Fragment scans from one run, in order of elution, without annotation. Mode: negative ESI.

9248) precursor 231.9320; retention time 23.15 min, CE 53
72.416 | 89; 85.094 | 87; 110.813 | 88; 144.711 | 100; 148.492 | 98

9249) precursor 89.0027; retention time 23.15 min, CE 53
71.014 | 100; 87.009 | 56

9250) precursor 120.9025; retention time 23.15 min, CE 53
51.547 | 91; 63.531 | 91; 64.994 | 89; 116.218 | 100

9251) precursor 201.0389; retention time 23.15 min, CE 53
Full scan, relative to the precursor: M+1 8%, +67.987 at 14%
77.049 | 49; 89.025 | 100; 110.152 | 48; 124.856 | 43

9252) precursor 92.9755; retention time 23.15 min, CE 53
52.343 | 81; 58.539 | 95; 74.499 | 93; 85.214 | 100; 86.928 | 93

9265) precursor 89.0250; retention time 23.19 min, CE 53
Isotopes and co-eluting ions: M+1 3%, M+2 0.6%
71.014 | 3; 87.009 | 2; 89.025 | 100

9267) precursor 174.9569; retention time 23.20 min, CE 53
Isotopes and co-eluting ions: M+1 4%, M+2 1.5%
51.909 | 11; 90.972 | 51; 118.968 | 88; 146.963 | 100; 162.163 | 14

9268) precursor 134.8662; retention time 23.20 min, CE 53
61.170 | 8; 77.782 | 12; 91.635 | 9; 134.867 | 100

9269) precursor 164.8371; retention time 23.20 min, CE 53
51.489 | 23; 55.617 | 26; 58.124 | 24; 100.718 | 28; 105.207 | 32; 120.773 | 30
153.229 | 28; 158.298 | 29; 164.837 | 100

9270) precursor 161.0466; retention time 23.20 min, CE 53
59.014 | 100; 107.982 | 59; 127.990 | 73

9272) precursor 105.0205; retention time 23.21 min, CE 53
50.139 | 75; 53.275 | 92; 59.014 | 100; 66.802 | 82; 93.089 | 97

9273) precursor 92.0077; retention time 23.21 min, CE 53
57.263 | 85; 58.575 | 100

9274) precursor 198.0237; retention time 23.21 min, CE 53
57.409 | 65; 75.285 | 71; 80.269 | 71; 133.827 | 93; 160.520 | 100; 198.025 | 90

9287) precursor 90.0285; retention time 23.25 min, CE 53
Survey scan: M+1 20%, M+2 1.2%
55.100 | 5; 68.633 | 4; 69.432 | 4; 70.954 | 4; 75.863 | 4; 87.767 | 5
90.028 | 100

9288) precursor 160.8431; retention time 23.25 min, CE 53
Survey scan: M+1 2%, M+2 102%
59.014 | 12; 136.922 | 13; 145.999 | 11; 160.843 | 100

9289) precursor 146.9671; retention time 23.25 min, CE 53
61.988 | 100; 87.926 | 19; 98.911 | 4; 102.950 | 11; 103.922 | 5; 123.948 | 7

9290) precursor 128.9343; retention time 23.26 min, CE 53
52.220 | 77; 69.372 | 87; 80.067 | 98; 81.180 | 92; 85.305 | 100; 89.425 | 92
123.754 | 98; 125.153 | 84

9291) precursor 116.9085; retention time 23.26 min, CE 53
62.846 | 34; 70.711 | 37; 99.927 | 100

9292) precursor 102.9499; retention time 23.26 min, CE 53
57.034 | 40; 59.014 | 100; 73.030 | 64; 86.057 | 42; 87.925 | 75; 91.975 | 51
94.015 | 45

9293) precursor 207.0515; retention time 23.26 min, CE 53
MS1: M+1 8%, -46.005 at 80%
56.002 | 80; 71.013 | 86; 91.998 | 87; 130.101 | 100

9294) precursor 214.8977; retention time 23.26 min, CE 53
57.828 | 55; 67.788 | 67; 69.325 | 81; 92.518 | 65; 122.896 | 100; 156.817 | 83
178.921 | 100; 190.354 | 81; 203.691 | 81

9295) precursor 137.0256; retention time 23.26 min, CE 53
50.715 | 19; 51.969 | 20; 63.568 | 24; 65.607 | 23; 66.191 | 24; 67.327 | 19
76.246 | 21; 93.036 | 100; 101.647 | 22

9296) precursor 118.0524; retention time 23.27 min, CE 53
60.739 | 75; 62.272 | 81; 67.239 | 72; 70.702 | 92; 72.009 | 100; 86.174 | 87
113.230 | 98

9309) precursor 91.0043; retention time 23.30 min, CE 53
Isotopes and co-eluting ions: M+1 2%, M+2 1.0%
57.097 | 86; 60.709 | 100

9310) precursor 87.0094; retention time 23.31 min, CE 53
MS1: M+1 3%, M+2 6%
52.910 | 19; 55.951 | 18; 57.821 | 20; 64.505 | 21; 79.444 | 20; 87.009 | 100

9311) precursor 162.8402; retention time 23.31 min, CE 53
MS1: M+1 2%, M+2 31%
62.644 | 10; 75.341 | 15; 113.074 | 13; 141.221 | 13; 153.420 | 13; 162.840 | 100

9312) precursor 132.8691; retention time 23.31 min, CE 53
53.754 | 12; 61.723 | 12; 80.259 | 11; 98.709 | 13; 130.144 | 14; 131.156 | 13
132.869 | 100

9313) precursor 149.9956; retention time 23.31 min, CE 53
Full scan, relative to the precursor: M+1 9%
60.935 | 70; 70.386 | 74; 71.244 | 65; 75.675 | 86; 93.894 | 100; 95.301 | 73
99.429 | 76; 112.216 | 77

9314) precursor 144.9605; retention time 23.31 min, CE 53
52.659 | 82; 55.892 | 76; 57.561 | 83; 64.364 | 86; 74.603 | 80; 98.706 | 95
139.514 | 100

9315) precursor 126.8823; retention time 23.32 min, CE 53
82.947 | 100; 95.100 | 26; 105.933 | 24; 126.882 | 32

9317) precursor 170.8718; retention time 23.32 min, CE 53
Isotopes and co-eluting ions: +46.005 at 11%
55.674 | 55; 56.915 | 54; 58.812 | 59; 90.816 | 62; 91.976 | 100; 116.257 | 68
118.622 | 65; 123.270 | 67; 147.230 | 75

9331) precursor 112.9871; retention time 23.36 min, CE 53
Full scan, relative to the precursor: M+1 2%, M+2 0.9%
66.372 | 10; 68.996 | 100; 94.800 | 11

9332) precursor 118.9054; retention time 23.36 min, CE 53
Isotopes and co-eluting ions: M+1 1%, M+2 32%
52.234 | 73; 58.790 | 80; 76.756 | 95; 79.479 | 77; 81.489 | 92; 116.467 | 100

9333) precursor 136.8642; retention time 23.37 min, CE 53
56.892 | 31; 69.892 | 28; 74.028 | 28; 83.038 | 33; 93.035 | 100; 136.864 | 92

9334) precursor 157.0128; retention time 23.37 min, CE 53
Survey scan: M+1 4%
55.102 | 17; 55.483 | 17; 66.752 | 19; 73.892 | 18; 89.025 | 100; 97.428 | 17
152.490 | 21

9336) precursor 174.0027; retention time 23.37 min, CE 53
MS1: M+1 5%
51.556 | 6; 61.988 | 100; 64.929 | 7; 134.226 | 7

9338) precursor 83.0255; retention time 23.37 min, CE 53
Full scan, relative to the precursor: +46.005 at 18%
50.487 | 34; 60.506 | 31; 70.607 | 33; 71.969 | 37; 72.215 | 35; 75.712 | 33
78.998 | 38; 79.211 | 40; 83.026 | 100

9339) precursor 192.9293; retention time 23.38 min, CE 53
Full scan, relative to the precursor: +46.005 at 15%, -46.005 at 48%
53.076 | 94; 128.843 | 100; 167.102 | 100; 168.921 | 95

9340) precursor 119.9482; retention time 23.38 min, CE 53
50.043 | 18; 52.131 | 24; 61.988 | 100; 66.428 | 22; 67.731 | 21; 85.640 | 21
96.815 | 23; 106.318 | 25; 112.047 | 21

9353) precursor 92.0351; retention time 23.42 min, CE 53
53.690 | 6; 57.442 | 6; 68.823 | 7; 69.846 | 6; 71.489 | 6; 75.061 | 6
79.858 | 6; 83.571 | 6; 90.448 | 6; 92.035 | 100

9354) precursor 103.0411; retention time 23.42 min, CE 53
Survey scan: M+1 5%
57.034 | 57; 59.014 | 100; 73.030 | 35; 76.891 | 24; 103.041 | 79

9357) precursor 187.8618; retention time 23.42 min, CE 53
61.988 | 100; 65.057 | 35; 81.978 | 31; 86.903 | 35; 115.092 | 33; 141.869 | 80
145.937 | 33; 159.880 | 46

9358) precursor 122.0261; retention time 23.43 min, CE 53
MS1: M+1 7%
61.988 | 59; 94.031 | 100; 108.486 | 40; 122.026 | 68

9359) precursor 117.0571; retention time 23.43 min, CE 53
57.602 | 38; 65.425 | 38; 70.659 | 46; 87.904 | 46; 90.179 | 45; 96.160 | 41
99.927 | 100; 114.264 | 39; 117.058 | 55

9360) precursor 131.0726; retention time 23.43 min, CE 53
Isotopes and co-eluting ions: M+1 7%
69.307 | 27; 80.677 | 30; 83.097 | 28; 85.066 | 100; 98.218 | 30; 107.407 | 31
131.073 | 73

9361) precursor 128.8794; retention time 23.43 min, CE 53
55.050 | 27; 56.251 | 25; 65.396 | 26; 84.944 | 100; 124.526 | 30; 128.880 | 40

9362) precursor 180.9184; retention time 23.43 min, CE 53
50.200 | 59; 50.599 | 66; 51.138 | 58; 52.130 | 72; 57.975 | 100; 157.572 | 98

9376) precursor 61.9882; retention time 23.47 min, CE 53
61.988 | 100

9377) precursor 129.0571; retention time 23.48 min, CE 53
58.728 | 36; 67.313 | 37; 84.944 | 100; 86.378 | 47; 92.407 | 41; 107.953 | 41
123.489 | 43

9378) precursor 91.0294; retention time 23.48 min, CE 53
81.688 | 29; 91.030 | 100

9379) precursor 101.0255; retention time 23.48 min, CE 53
68.925 | 68; 73.029 | 100; 85.860 | 57; 93.500 | 75

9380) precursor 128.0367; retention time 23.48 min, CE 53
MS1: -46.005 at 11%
51.037 | 53; 57.507 | 53; 57.833 | 59; 63.522 | 64; 128.036 | 100

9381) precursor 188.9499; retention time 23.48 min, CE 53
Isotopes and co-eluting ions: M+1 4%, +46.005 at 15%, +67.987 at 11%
64.513 | 48; 67.539 | 49; 79.121 | 50; 80.991 | 50; 120.258 | 53; 144.961 | 100
172.882 | 55

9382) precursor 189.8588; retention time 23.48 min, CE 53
61.988 | 100; 98.972 | 55; 143.866 | 96; 161.877 | 63; 183.204 | 59

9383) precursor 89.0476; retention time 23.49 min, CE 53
71.014 | 100; 87.009 | 77

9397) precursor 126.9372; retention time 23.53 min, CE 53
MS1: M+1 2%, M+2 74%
54.587 | 42; 59.847 | 44; 82.947 | 100; 87.784 | 41; 97.017 | 44

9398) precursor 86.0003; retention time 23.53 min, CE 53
66.955 | 65; 86.000 | 100

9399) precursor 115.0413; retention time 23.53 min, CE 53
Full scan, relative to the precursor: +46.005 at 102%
52.061 | 87; 52.704 | 94; 57.200 | 98; 59.127 | 100; 80.613 | 100; 84.565 | 96

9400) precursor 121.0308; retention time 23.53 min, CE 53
52.047 | 14; 59.450 | 17; 62.792 | 15; 69.459 | 16; 70.566 | 14; 73.265 | 15
109.282 | 14; 121.031 | 100

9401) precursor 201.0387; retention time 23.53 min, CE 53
89.025 | 100; 104.203 | 28; 123.946 | 24; 151.452 | 24; 171.090 | 25

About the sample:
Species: Rattus norvegicus
MS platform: Thermo Q Exactive Orbitrap
Time: 3 weeks treatment
Health: control (group housed)
Treatment: vehicle (saline)
Material: serum
Sample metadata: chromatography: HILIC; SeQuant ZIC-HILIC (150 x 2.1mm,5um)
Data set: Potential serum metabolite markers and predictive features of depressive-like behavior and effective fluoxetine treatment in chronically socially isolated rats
